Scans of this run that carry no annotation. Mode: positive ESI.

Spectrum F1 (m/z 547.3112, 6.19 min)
[547.306, 6] [538.801, 7] [538.304, 9] [532.302, 23] [529.797, 15] [529.296, 19] [521.295, 6] [520.791, 20] [520.289, 26] [510.320, 10] [494.318, 7] [493.314, 36] [492.311, 100] [339.268, 15]

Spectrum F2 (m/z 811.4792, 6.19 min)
[550.314, 3] [547.808, 8] [547.310, 10] [538.296, 3] [530.340, 4] [529.338, 22] [528.332, 64] [512.328, 6] [511.326, 22] [510.321, 58] [494.318, 6] [493.313, 35] [492.311, 100] [339.269, 6]

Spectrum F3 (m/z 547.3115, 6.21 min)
[547.308, 8] [538.802, 10] [538.300, 13] [533.306, 6] [532.305, 23] [529.797, 13] [529.295, 22] [520.793, 19] [520.292, 23] [510.320, 11] [494.316, 7] [493.317, 27] [492.311, 100] [339.268, 15]

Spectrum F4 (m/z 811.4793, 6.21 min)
[566.781, 3] [550.318, 4] [548.308, 5] [547.811, 5] [547.306, 10] [530.332, 4] [529.336, 24] [528.331, 72] [512.329, 9] [511.322, 23] [510.321, 79] [494.315, 7] [493.313, 29] [492.311, 100]

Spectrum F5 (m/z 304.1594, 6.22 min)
[293.151, 66] [284.148, 46] [275.139, 100] [228.016, 68] [161.132, 80] [149.132, 58] [147.117, 48] [135.116, 59] [133.100, 54] [121.100, 41] [109.101, 57] [107.086, 93] [93.069, 50] [81.069, 45]

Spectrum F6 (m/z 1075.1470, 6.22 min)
[552.319, 5] [551.317, 26] [550.312, 100] [548.301, 3] [530.342, 2] [529.333, 7] [528.331, 24] [511.326, 2] [510.316, 5] [492.309, 3]

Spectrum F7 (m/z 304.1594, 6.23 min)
[293.150, 76] [284.293, 100] [284.147, 68] [275.138, 99] [147.118, 74] [135.116, 94] [121.100, 81] [109.101, 85] [107.085, 60] [105.070, 90] [95.085, 74] [93.068, 73] [83.085, 51] [81.070, 59]

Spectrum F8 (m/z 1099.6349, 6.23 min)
[1099.622, 12] [1096.632, 5] [1095.615, 10] [1080.625, 3] [1079.603, 6] [575.297, 5] [574.332, 3] [574.274, 3] [573.299, 28] [572.297, 100] [570.282, 3] [567.284, 3] [566.282, 3] [550.314, 4]

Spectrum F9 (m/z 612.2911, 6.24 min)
[604.321, 9] [603.299, 19] [602.301, 19] [588.274, 11] [586.296, 33] [585.289, 59] [584.289, 100] [570.269, 10] [568.290, 19] [567.285, 30] [566.286, 45] [549.274, 12] [548.265, 17] [95.085, 9]

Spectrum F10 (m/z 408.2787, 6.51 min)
[390.266, 44] [372.252, 20] [218.080, 12] [204.063, 14] [189.128, 11] [180.028, 13] [154.049, 13] [152.034, 31] [136.039, 100] [108.044, 13] [97.101, 17] [93.069, 13] [83.084, 14] [69.069, 14]

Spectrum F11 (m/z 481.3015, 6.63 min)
[463.283, 81] [450.136, 52] [339.286, 100] [237.114, 57] [188.044, 56] [173.134, 72] [165.096, 73] [145.101, 57] [139.004, 67] [108.093, 49]

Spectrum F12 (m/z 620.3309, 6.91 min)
[559.026, 6] [558.016, 34] [541.009, 12] [540.007, 100] [478.986, 5] [477.991, 33] [475.991, 19] [455.985, 18] [415.974, 11] [413.977, 16] [395.968, 5] [393.970, 19] [331.957, 6] [289.943, 5]

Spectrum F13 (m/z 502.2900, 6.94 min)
[499.337, 5] [470.290, 3] [469.285, 4] [453.282, 6] [452.276, 27] [451.273, 100] [435.265, 3] [434.264, 18] [433.263, 74] [417.254, 4] [416.256, 11] [415.252, 53] [398.248, 4] [397.242, 21]

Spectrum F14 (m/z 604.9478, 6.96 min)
[557.405, 6] [451.274, 8] [433.262, 15] [415.251, 23] [397.236, 9] [360.296, 21] [359.294, 100] [357.284, 11] [341.283, 8] [263.196, 7] [177.164, 7] [149.134, 7] [95.085, 8] [83.085, 8]

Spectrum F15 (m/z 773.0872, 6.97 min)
[758.551, 2] [756.540, 2] [755.527, 7] [557.906, 3] [557.412, 3] [417.292, 2] [401.296, 2] [400.290, 20] [399.285, 100] [361.304, 2] [360.304, 3] [359.293, 17] [357.279, 4] [341.284, 5]

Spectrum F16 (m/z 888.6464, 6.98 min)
[847.575, 1] [514.341, 4] [513.340, 17] [512.335, 49] [497.336, 1] [496.335, 6] [495.330, 35] [494.326, 100] [456.315, 2] [455.312, 6] [342.287, 3] [341.283, 11] [323.274, 4]

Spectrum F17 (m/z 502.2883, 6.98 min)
[500.378, 5] [499.376, 17] [469.368, 3] [469.289, 3] [453.277, 6] [452.276, 32] [451.272, 100] [435.267, 3] [434.266, 20] [433.262, 75] [416.252, 13] [415.254, 42] [398.244, 9] [397.242, 27]

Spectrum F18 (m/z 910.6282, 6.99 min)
[894.586, 1] [537.331, 2] [536.323, 5] [535.322, 35] [534.319, 100] [532.312, 2] [531.811, 5] [531.313, 7] [524.309, 2] [523.310, 4] [522.808, 17] [522.302, 19] [495.346, 2] [494.334, 1]

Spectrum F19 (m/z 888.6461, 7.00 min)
[514.340, 3] [513.342, 18] [512.337, 50] [496.331, 6] [495.331, 32] [494.328, 100] [456.313, 2] [455.313, 9] [342.288, 3] [341.285, 11] [323.270, 6]

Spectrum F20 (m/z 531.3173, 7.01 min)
[529.309, 17] [522.801, 20] [522.301, 8] [517.311, 8] [516.308, 22] [513.799, 18] [513.297, 15] [512.337, 7] [495.334, 36] [494.325, 100] [451.277, 8] [341.284, 16] [323.272, 19] [177.165, 7]

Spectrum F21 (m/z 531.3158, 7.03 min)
[529.342, 15] [529.295, 47] [522.810, 17] [522.307, 18] [516.303, 16] [513.806, 12] [513.294, 20] [495.331, 29] [494.325, 100] [493.317, 10] [451.275, 13] [342.288, 9] [341.284, 26] [236.094, 10]

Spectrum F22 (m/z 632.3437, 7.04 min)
[612.450, 5] [588.305, 10] [587.306, 25] [586.302, 69] [570.295, 5] [569.299, 36] [568.296, 100] [552.287, 5] [551.290, 15] [550.282, 39] [524.305, 8] [489.302, 11] [411.801, 4] [353.175, 5]

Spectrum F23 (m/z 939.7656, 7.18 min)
[645.293, 1] [644.492, 1] [643.473, 2] [642.482, 2] [641.493, 11] [640.491, 38] [639.486, 100] [375.241, 3] [358.235, 2] [357.233, 4] [345.242, 6] [339.219, 2] [323.258, 3]

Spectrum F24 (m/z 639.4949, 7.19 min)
[639.486, 32] [376.246, 12] [375.243, 43] [361.219, 3] [359.236, 3] [358.233, 21] [357.230, 100] [341.222, 3] [340.223, 16] [339.219, 77] [322.211, 2] [321.209, 9] [123.079, 2]

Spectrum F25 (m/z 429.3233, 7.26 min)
[429.318, 100] [339.219, 7] [271.203, 7] [253.192, 9] [179.111, 5] [168.933, 6] [166.094, 7] [165.089, 13] [161.139, 5] [158.961, 7] [84.962, 7]

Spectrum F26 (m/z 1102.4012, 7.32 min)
[740.926, 4] [646.018, 5] [645.006, 11] [644.012, 100] [639.982, 5] [482.363, 6] [481.364, 13] [269.058, 4]

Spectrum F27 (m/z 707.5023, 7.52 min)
[560.353, 74] [366.878, 100]

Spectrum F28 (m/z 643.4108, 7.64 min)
[360.195, 4] [359.189, 11] [347.199, 2] [345.183, 3] [343.179, 2] [342.182, 13] [341.178, 100]

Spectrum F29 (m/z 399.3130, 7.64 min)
[399.307, 100] [359.191, 5] [342.190, 8] [341.179, 37] [311.298, 9] [223.065, 5] [107.085, 6]

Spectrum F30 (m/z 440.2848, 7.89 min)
[163.148, 32] [154.050, 31] [152.034, 55] [145.099, 29] [136.039, 100] [133.098, 19] [121.101, 87] [107.085, 45] [105.070, 22] [95.085, 54] [93.070, 62] [91.055, 22] [81.069, 32] [79.055, 24]

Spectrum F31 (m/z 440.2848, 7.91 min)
[204.064, 34] [154.048, 32] [152.034, 29] [136.039, 100] [135.116, 36] [133.102, 40] [121.101, 71] [109.101, 32] [107.084, 46] [105.069, 29] [95.086, 59] [93.070, 47] [91.054, 41] [81.070, 42]

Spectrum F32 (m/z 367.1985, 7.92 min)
[367.193, 100] [365.190, 11] [219.069, 9] [209.047, 16] [205.039, 8] [197.046, 16] [191.034, 9] [145.017, 8] [123.011, 19] [105.001, 17] [98.974, 9] [97.966, 8] [71.951, 9] [56.964, 9]

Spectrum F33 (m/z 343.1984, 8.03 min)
[343.194, 100] [255.091, 13] [241.075, 8] [238.086, 6] [237.080, 37] [223.064, 11] [219.068, 22] [205.051, 10] [202.052, 6] [183.030, 9] [165.022, 10] [131.001, 8] [110.975, 7] [71.951, 6]

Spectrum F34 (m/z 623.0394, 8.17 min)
[623.032, 100] [559.021, 4] [558.015, 28] [541.009, 10] [540.006, 87] [477.989, 35] [475.994, 16] [457.982, 4] [455.986, 18] [415.972, 14] [413.978, 11] [393.969, 19] [351.959, 6] [331.955, 8]

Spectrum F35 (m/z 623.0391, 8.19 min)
[558.016, 30] [541.012, 8] [540.005, 100] [477.987, 36] [475.992, 18] [455.989, 19] [415.971, 12] [413.975, 13] [393.972, 20] [373.962, 5] [331.952, 14] [289.947, 5]

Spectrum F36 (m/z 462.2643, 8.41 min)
[462.259, 34] [420.277, 7] [419.273, 35] [418.267, 100] [418.182, 3] [261.235, 3] [225.041, 3] [187.112, 4] [177.096, 9] [175.110, 8] [165.090, 20] [151.076, 4]

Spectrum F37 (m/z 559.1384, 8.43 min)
[559.132, 100] [518.194, 2] [416.371, 1] [358.065, 2] [357.066, 5] [356.073, 2] [302.062, 2] [301.208, 1] [287.003, 2] [286.015, 2] [226.041, 2] [224.060, 2] [223.061, 4] [167.057, 2]

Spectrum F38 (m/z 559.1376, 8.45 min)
[559.130, 100] [518.198, 2] [357.071, 4] [301.062, 3] [299.053, 2] [286.014, 2] [285.007, 2] [281.055, 3] [226.046, 2] [225.061, 3] [224.058, 2] [223.065, 3] [184.884, 2] [73.045, 2]

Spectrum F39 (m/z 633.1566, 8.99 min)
[633.150, 100] [357.070, 7] [266.990, 3] [226.044, 3] [82.947, 3]

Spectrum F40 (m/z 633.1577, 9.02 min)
[633.150, 100] [373.093, 2] [358.065, 3] [357.062, 3] [356.077, 3] [355.070, 4] [301.057, 3] [299.062, 3] [288.007, 1] [287.006, 3] [286.007, 3] [268.004, 2] [267.001, 2] [225.038, 1]

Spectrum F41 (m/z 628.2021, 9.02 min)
[429.093, 10] [371.105, 18] [360.029, 8] [359.031, 26] [357.068, 16] [356.075, 31] [355.068, 100] [301.060, 10] [299.062, 44] [285.008, 26] [281.048, 21] [225.045, 12] [223.063, 53] [73.046, 28]

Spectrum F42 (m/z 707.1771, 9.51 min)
[707.168, 100] [504.116, 2] [431.094, 2] [429.079, 2] [372.098, 2] [361.028, 2] [359.024, 2] [357.063, 3] [356.072, 4] [355.071, 3] [299.062, 3] [281.050, 2] [223.063, 2] [149.046, 4]

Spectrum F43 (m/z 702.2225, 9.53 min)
[373.098, 14] [371.099, 26] [359.028, 58] [357.067, 17] [356.069, 49] [355.069, 100] [341.016, 16] [299.061, 34] [285.006, 25] [281.053, 13] [266.998, 12] [225.044, 13] [224.059, 12] [223.064, 47]

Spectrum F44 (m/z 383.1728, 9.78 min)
[381.187, 7] [341.362, 29] [340.357, 100] [329.168, 5] [237.108, 5] [197.081, 9] [194.798, 5] [124.045, 8]

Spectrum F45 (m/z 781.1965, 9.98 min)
[781.188, 100] [447.120, 3] [430.089, 3] [373.090, 3] [372.100, 4] [371.098, 5] [361.023, 3] [360.027, 4] [358.071, 3] [357.065, 9] [356.069, 12] [355.069, 11] [300.062, 4] [223.067, 5]

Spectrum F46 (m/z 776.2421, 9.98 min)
[445.120, 18] [430.091, 12] [429.089, 33] [373.101, 18] [372.098, 15] [371.100, 33] [359.028, 37] [357.072, 19] [356.068, 45] [355.070, 100] [300.061, 14] [299.062, 32] [223.064, 31] [149.045, 13]

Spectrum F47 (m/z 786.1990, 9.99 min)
[784.189, 78] [783.189, 100] [782.189, 78] [782.072, 1] [659.314, 1] [284.811, 2] [274.115, 2] [226.068, 1]

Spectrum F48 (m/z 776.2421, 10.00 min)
[445.116, 12] [430.090, 16] [429.092, 24] [371.099, 52] [359.028, 39] [357.067, 24] [356.070, 35] [355.069, 100] [341.017, 16] [300.063, 13] [299.062, 49] [297.082, 12] [281.051, 15] [223.064, 27]

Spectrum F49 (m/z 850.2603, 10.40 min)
[445.121, 29] [431.090, 16] [430.088, 20] [429.089, 42] [372.098, 27] [371.101, 77] [359.027, 27] [357.064, 19] [356.070, 38] [355.068, 100] [299.058, 22] [285.007, 16] [281.052, 14] [223.063, 17]

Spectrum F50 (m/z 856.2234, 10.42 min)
[431.091, 32] [429.093, 22] [374.098, 41] [373.099, 49] [372.104, 55] [371.101, 52] [360.027, 29] [359.032, 26] [358.065, 48] [357.068, 78] [356.071, 75] [355.069, 100] [299.075, 32] [223.065, 30]

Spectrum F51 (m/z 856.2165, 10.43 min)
[856.210, 100] [447.121, 13] [431.087, 19] [374.099, 14] [373.099, 28] [372.101, 18] [371.100, 36] [359.027, 16] [358.069, 20] [357.067, 67] [356.070, 33] [355.071, 53] [301.059, 16] [299.064, 12]

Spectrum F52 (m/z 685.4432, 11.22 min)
[685.435, 100] [123.039, 1]

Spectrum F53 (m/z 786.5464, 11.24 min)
[670.948, 7] [665.454, 7] [664.454, 32] [663.452, 26] [608.387, 9] [607.397, 28] [551.325, 22] [495.265, 14] [226.954, 9] [181.085, 7] [158.966, 8] [125.089, 8] [124.086, 100] [122.097, 30]

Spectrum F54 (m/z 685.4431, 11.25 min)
[685.436, 100]

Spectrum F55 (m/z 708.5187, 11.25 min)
[706.156, 3] [665.460, 8] [664.455, 40] [663.450, 73] [609.393, 9] [608.393, 46] [607.391, 100] [553.341, 9] [552.330, 39] [551.331, 63] [496.271, 13] [495.265, 33] [439.206, 4] [158.963, 4]

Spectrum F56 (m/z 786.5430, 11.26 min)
[784.205, 9] [664.451, 19] [663.453, 53] [608.395, 18] [607.384, 30] [552.337, 10] [551.331, 29] [496.276, 6] [495.264, 11] [216.923, 6] [125.087, 9] [124.086, 100] [123.097, 13] [122.095, 51]

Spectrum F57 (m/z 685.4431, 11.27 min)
[685.436, 100]

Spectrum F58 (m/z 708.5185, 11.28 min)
[665.445, 4] [664.459, 42] [663.456, 74] [609.398, 10] [608.395, 40] [607.393, 100] [553.336, 8] [552.331, 25] [551.331, 78] [496.267, 10] [495.267, 47] [439.203, 7] [385.178, 4] [226.954, 5]

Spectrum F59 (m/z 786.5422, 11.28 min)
[665.448, 8] [664.464, 12] [663.454, 22] [608.393, 15] [607.388, 39] [552.331, 11] [551.328, 31] [496.263, 8] [495.275, 8] [483.510, 4] [381.201, 4] [125.090, 16] [124.086, 100] [122.096, 26]

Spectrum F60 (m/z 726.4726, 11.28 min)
[688.443, 2] [687.441, 11] [686.440, 48] [685.437, 100] [552.329, 1]

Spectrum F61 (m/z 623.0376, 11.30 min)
[623.031, 100] [621.414, 10] [558.014, 26] [540.008, 96] [477.993, 34] [475.997, 13] [415.972, 15] [413.973, 14] [393.970, 12] [351.959, 11] [350.974, 8] [331.950, 9] [226.950, 16] [80.947, 12]

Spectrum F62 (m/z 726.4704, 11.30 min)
[703.450, 1] [688.451, 1] [687.442, 11] [686.440, 45] [685.435, 100]

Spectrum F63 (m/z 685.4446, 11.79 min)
[685.435, 100] [683.629, 6] [553.290, 3] [425.209, 3] [343.075, 3] [287.156, 3] [226.952, 11] [200.954, 3] [175.032, 3] [158.965, 4]

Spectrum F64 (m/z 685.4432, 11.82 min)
[685.436, 100] [468.980, 2] [343.108, 2] [227.187, 2] [226.954, 5] [158.964, 5] [148.979, 3] [132.986, 4] [124.046, 3]

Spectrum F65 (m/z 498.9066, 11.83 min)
[497.278, 23] [497.242, 7] [497.185, 7] [309.166, 9] [273.065, 5] [237.102, 6] [226.950, 100] [223.092, 11] [195.100, 6] [185.053, 6] [179.065, 8] [158.964, 53] [156.987, 9] [90.976, 24]

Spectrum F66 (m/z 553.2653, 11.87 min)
[551.629, 57] [550.627, 100] [549.653, 4] [467.276, 5] [352.898, 4] [301.158, 4] [298.350, 4] [293.099, 7] [279.152, 6] [226.950, 7] [158.964, 7] [148.981, 7] [123.044, 4] [90.976, 16]

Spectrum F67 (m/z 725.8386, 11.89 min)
[725.837, 5] [724.155, 6] [687.432, 6] [686.441, 36] [685.439, 100] [499.465, 6] [441.949, 6] [420.882, 5] [362.922, 7] [352.894, 6] [226.953, 18] [218.923, 8] [158.962, 6]

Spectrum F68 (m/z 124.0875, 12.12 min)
[122.096, 72] [121.087, 78] [120.079, 40] [107.071, 72] [106.065, 100] [105.044, 9] [94.062, 11] [89.037, 8] [80.060, 14] [80.050, 13] [79.054, 60] [78.041, 23] [77.039, 28] [65.039, 7]

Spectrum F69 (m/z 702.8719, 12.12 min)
[430.914, 8] [363.928, 2] [362.925, 26] [336.925, 2] [294.939, 4] [294.861, 1] [228.957, 4] [227.953, 5] [226.951, 100] [158.963, 14] [90.975, 6]

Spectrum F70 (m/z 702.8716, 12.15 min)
[566.888, 2] [498.898, 1] [430.913, 9] [363.926, 2] [362.926, 24] [294.938, 6] [227.956, 3] [226.951, 100] [200.956, 1] [158.964, 18] [90.976, 7]

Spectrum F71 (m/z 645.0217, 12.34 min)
[645.028, 72] [470.316, 38] [266.909, 38] [250.940, 76] [248.900, 45] [230.889, 93] [214.917, 100]

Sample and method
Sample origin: Homo sapiens
Acquired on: maXis
Preparation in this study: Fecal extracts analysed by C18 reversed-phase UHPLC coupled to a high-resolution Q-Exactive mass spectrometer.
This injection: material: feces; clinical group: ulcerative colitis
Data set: IBD Severity Part 2 Human Samples
